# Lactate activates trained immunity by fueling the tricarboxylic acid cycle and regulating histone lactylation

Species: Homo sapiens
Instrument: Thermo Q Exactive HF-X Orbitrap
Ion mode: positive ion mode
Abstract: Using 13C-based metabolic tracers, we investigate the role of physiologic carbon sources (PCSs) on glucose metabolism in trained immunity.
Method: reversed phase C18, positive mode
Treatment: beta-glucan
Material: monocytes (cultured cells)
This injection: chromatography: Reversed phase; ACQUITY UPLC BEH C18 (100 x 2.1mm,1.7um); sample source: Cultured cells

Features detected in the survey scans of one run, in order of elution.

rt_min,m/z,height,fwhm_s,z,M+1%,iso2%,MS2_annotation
1.47,137.0457,6.1e6,10,-,-,-,
1.52,86.0964,1.6e7,8,1,0,-,C5H12N+
1.52,135.1205,1.6e7,9,-,-,-,
1.52,89.1152,4.3e6,6,1,4,-,
1.52,98.9841,1.7e6,14,-,-,-,
1.55,89.1152,4.2e6,9,1,5,-,
1.55,133.1051,3.6e6,9,1,2,1,
1.55,88.0756,3.3e6,9,-,-,-,
1.55,87.0997,9.6e5,6,1,2,1,
1.60,132.1018,4.9e7,20,1,0,1,C6H14NO2+
1.60,126.9715,4.5e5,9,1,4,-,
1.62,87.0997,8.4e5,18,-,-,-,
1.65,135.1206,1.6e7,6,1,1,-,
1.65,137.0457,7.3e6,6,1,6,-,
1.67,89.1152,5.3e6,15,1,0,-,
1.67,118.0862,7.0e5,26,-,-,-,
1.69,135.1206,1.9e7,7,1,0,-,
1.69,86.0964,1.6e7,15,-,-,-,C5H12N+
1.69,88.0756,3.4e6,12,-,-,-,
1.69,136.1240,1.2e6,18,1,2,-,
1.69,73.0648,6.0e5,23,-,-,-,
1.72,126.9715,4.8e5,24,-,-,-,
1.80,137.0456,1.3e7,11,1,7,-,
1.80,88.0756,3.6e6,11,-,-,-,
1.85,98.9841,9.1e5,13,-,-,-,
1.85,73.0648,5.2e5,18,-,-,-,
1.88,137.0457,2.5e7,7,1,6,-,
1.88,88.0757,3.7e6,7,1,4,-,
1.88,113.9637,5.4e5,29,-,-,-,
1.91,118.0862,8.3e5,13,-,-,-,
1.93,137.0456,2.2e7,7,1,7,-,
1.96,88.0756,3.4e6,10,1,5,-,
1.99,114.0662,4.8e5,12,-,-,-,
2.02,88.0757,3.2e6,7,-,-,-,
2.05,129.0546,2.1e6,19,1,7,1,C6H9O3+
2.05,128.9508,1.2e6,9,1,2,-,
2.05,98.9842,8.3e5,14,-,-,-,
2.08,88.0756,3.3e6,7,-,-,-,
2.08,118.0862,7.0e5,9,-,-,-,
2.08,149.9610,6.7e5,33,-,-,-,
2.11,129.0545,2.1e6,11,1,7,1,C6H9O3+
2.17,88.0756,3.7e6,10,1,5,-,
2.17,98.9842,7.9e5,7,-,-,-,
2.23,118.0862,7.3e5,7,-,-,-,
2.23,149.9610,7.1e5,7,-,-,-,
2.29,128.9507,1.2e6,19,-,-,-,
2.29,98.9842,7.6e5,18,-,-,-,
2.29,115.0390,6.2e5,14,1,6,-,
2.34,159.9691,5.2e5,33,-,-,-,
2.41,118.0862,7.8e5,31,-,-,-,
2.41,113.9637,5.5e5,47,-,-,-,
2.44,149.9610,9.0e5,14,-,-,-,
2.50,128.9507,9.7e5,10,-,-,-,
2.52,88.0756,6.7e6,7,1,5,-,
2.58,88.0756,6.1e6,6,-,-,-,
2.58,128.9508,8.6e5,6,-,-,-,
2.63,128.1075,5.1e5,5,-,-,-,
2.66,120.0807,1.1e7,7,1,0,-,C8H10N+
2.66,88.0756,1.1e7,8,1,5,-,
2.66,114.0662,5.8e5,8,-,-,-,
2.69,121.0840,1.3e6,9,1,4,-,
2.69,128.1075,7.8e5,7,-,-,-,
2.69,103.0542,6.1e5,10,1,7,-,
2.69,131.9504,5.5e5,13,-,-,-,
2.69,149.0597,5.4e5,10,1,10,2,
2.72,120.0807,1.5e7,9,1,0,-,C8H10N+
2.72,131.0491,5.6e5,10,1,10,-,
2.78,88.0756,1.2e7,7,1,5,-,
2.78,98.9841,5.3e5,8,-,-,-,
2.80,128.9507,6.2e5,13,-,-,-,
2.83,88.0756,1.2e7,10,1,5,-,
2.83,89.0789,6.5e5,19,1,6,-,
2.93,88.0756,1.3e7,23,-,-,-,
2.93,118.0862,7.5e5,9,-,-,-,
2.93,98.9841,4.8e5,6,-,-,-,
3.01,128.9507,6.2e5,29,-,-,-,
3.01,98.9841,5.0e5,76,-,-,-,
3.06,114.0661,5.5e5,6,-,-,-,
3.17,118.0862,8.0e5,22,-,-,-,
3.22,73.0648,6.2e5,9,-,-,-,
3.22,113.9637,4.7e5,23,-,-,-,
3.36,118.0862,8.6e5,11,-,-,-,
3.42,149.9609,1.1e6,57,1,2,-,
3.42,91.0389,4.7e5,42,-,-,-,
3.45,88.0756,6.6e6,16,-,-,-,
3.51,128.9507,5.2e5,41,-,-,-,
3.54,88.0756,6.2e6,13,-,-,-,
3.60,73.0648,1.0e6,23,-,-,-,
3.60,114.0662,6.3e5,20,-,-,-,
3.63,149.9609,1.1e6,29,-,-,-,
3.66,73.0648,1.0e6,11,-,-,-,
3.66,113.9637,4.6e5,29,-,-,-,
3.81,73.0647,1.3e6,11,-,-,-,
3.81,130.1590,1.2e6,7,-,-,-,
3.81,91.0389,7.2e5,9,-,-,-,
3.81,114.0662,6.2e5,19,-,-,-,
3.84,88.0756,5.9e6,6,-,-,-,
3.96,73.0648,1.4e6,8,-,-,-,
3.96,91.0389,7.3e5,7,-,-,-,
4.01,88.0756,6.0e6,21,-,-,-,
4.01,73.0647,1.5e6,6,-,-,-,
4.01,118.0862,8.5e5,12,-,-,-,
4.01,91.0389,7.3e5,6,-,-,-,
4.07,73.0648,1.5e6,5,-,-,-,
4.13,114.0662,6.2e5,7,-,-,-,
4.17,73.0648,1.7e6,6,-,-,-,
4.17,131.9504,4.7e5,16,-,-,-,
4.20,88.0756,6.5e6,16,1,5,-,
4.20,118.0862,8.5e5,16,-,-,-,
4.23,87.0804,7.4e5,6,1,3,41,
4.25,73.0647,1.7e6,13,-,-,-,
4.25,91.0389,7.9e5,5,-,-,-,
4.31,87.0805,7.3e5,11,-,-,-,
4.33,88.0756,6.1e6,6,-,-,-,
4.33,73.0648,1.5e6,8,-,-,-,
4.33,114.0662,6.1e5,8,-,-,-,
4.44,73.0647,1.7e6,12,-,-,-,
4.44,118.0862,8.7e5,27,-,-,-,
4.50,114.0662,6.7e5,16,-,-,-,
4.53,87.0805,7.6e5,12,-,-,-,
4.56,73.0647,1.7e6,9,-,-,-,
4.70,118.0862,8.4e5,13,1,6,-,
4.73,88.0756,6.1e6,8,1,5,-,
4.73,73.0648,1.6e6,6,-,-,-,
4.73,87.0805,1.1e6,6,1,3,28,
4.79,87.0804,1.2e6,5,1,2,25,
4.81,88.0756,6.5e6,13,-,-,-,
4.85,73.0647,1.8e6,13,-,-,-,
4.90,87.0804,1.3e6,13,1,3,-,
5.04,88.0756,6.5e6,13,-,-,-,
5.06,73.0648,1.7e6,15,-,-,-,
5.09,114.0661,6.6e5,33,-,-,-,
5.14,87.0805,1.2e6,11,1,3,-,
5.19,91.0389,1.0e6,15,-,-,-,
5.25,87.0805,1.2e6,17,-,-,-,
5.28,88.0756,6.7e6,13,-,-,-,
5.28,118.0863,8.3e5,14,-,-,-,
5.36,88.0756,6.7e6,9,-,-,-,
5.36,73.0648,1.9e6,20,-,-,-,
5.39,118.0862,8.6e5,21,-,-,-,
5.42,73.0648,1.7e6,7,-,-,-,
5.42,103.0754,5.1e5,11,-,-,-,
5.45,88.0756,7.1e6,14,-,-,-,
5.45,127.1117,6.1e5,7,-,-,-,
5.45,110.1045,4.5e5,5,-,-,-,
5.51,87.0805,1.2e6,9,-,-,-,
5.57,87.0805,1.2e6,15,-,-,-,
5.60,88.0756,7.4e6,16,-,-,-,
5.63,87.0805,1.2e6,9,-,-,-,
5.63,103.0754,1.0e6,9,1,6,-,
5.63,114.0662,7.2e5,27,-,-,-,
5.66,87.0805,1.2e6,10,-,-,-,
5.69,103.0753,1.1e6,18,1,6,-,
5.87,88.0756,7.5e6,12,-,-,-,
5.93,88.0756,7.4e6,7,-,-,-,
5.99,88.0756,7.4e6,6,-,-,-,
5.99,103.0753,8.3e5,62,-,-,-,
6.02,88.0756,7.3e6,7,-,-,-,
6.02,91.0389,1.2e6,24,-,-,-,
6.08,87.0805,1.3e6,33,1,2,-,
6.08,118.0863,8.1e5,5,-,-,-,
6.17,73.0648,1.8e6,9,-,-,-,
6.20,139.1118,8.4e5,7,1,10,-,Isophorone; C9H14O [M+H]+
6.23,88.0756,7.8e6,7,-,-,-,
6.29,89.0596,4.5e5,22,-,-,-,
6.32,91.0389,1.2e6,25,-,-,-,
6.32,114.0663,6.9e5,9,-,-,-,
6.41,118.0862,8.6e5,52,-,-,-,
6.47,73.0648,1.9e6,22,-,-,-,
6.47,117.0910,5.4e5,32,1,7,-,
6.53,87.0806,1.1e6,7,1,2,-,
6.65,118.0862,8.2e5,22,-,-,-,
6.68,73.0648,1.9e6,27,-,-,-,
6.68,91.0389,1.2e6,20,-,-,-,
6.83,88.0756,8.7e6,38,-,-,-,
6.92,88.0757,9.2e6,7,-,-,-,
6.92,103.0753,6.1e5,14,-,-,-,
6.95,73.0648,2.1e6,16,-,-,-,
6.95,87.0805,1.2e6,9,-,-,-,
6.98,88.0756,9.1e6,7,-,-,-,
7.01,114.0662,6.9e5,14,-,-,-,
7.04,87.0805,1.2e6,7,1,2,38,
7.09,88.0756,9.7e6,15,1,5,-,
7.13,91.0389,1.2e6,7,1,4,-,
7.16,158.1539,1.8e6,6,1,6,-,C9H20NO+
7.16,87.0805,1.2e6,8,1,2,40,
7.16,118.0862,7.9e5,28,-,-,-,
7.16,114.0662,7.5e5,9,-,-,-,
7.16,103.0753,6.0e5,11,-,-,-,
7.19,73.0648,2.1e6,8,-,-,-,
7.19,91.0389,1.2e6,22,-,-,-,
7.19,89.0596,4.6e5,23,-,-,-,
7.29,91.0389,1.2e6,9,-,-,-,
7.29,87.0805,1.1e6,12,-,-,-,
7.32,73.0648,2.0e6,22,-,-,-,
7.43,88.0756,1.0e7,27,-,-,-,
7.43,73.0648,2.0e6,14,-,-,-,
7.46,87.0805,1.1e6,8,1,0,-,
7.46,118.0862,7.3e5,23,-,-,-,
7.46,103.0753,5.6e5,12,-,-,-,
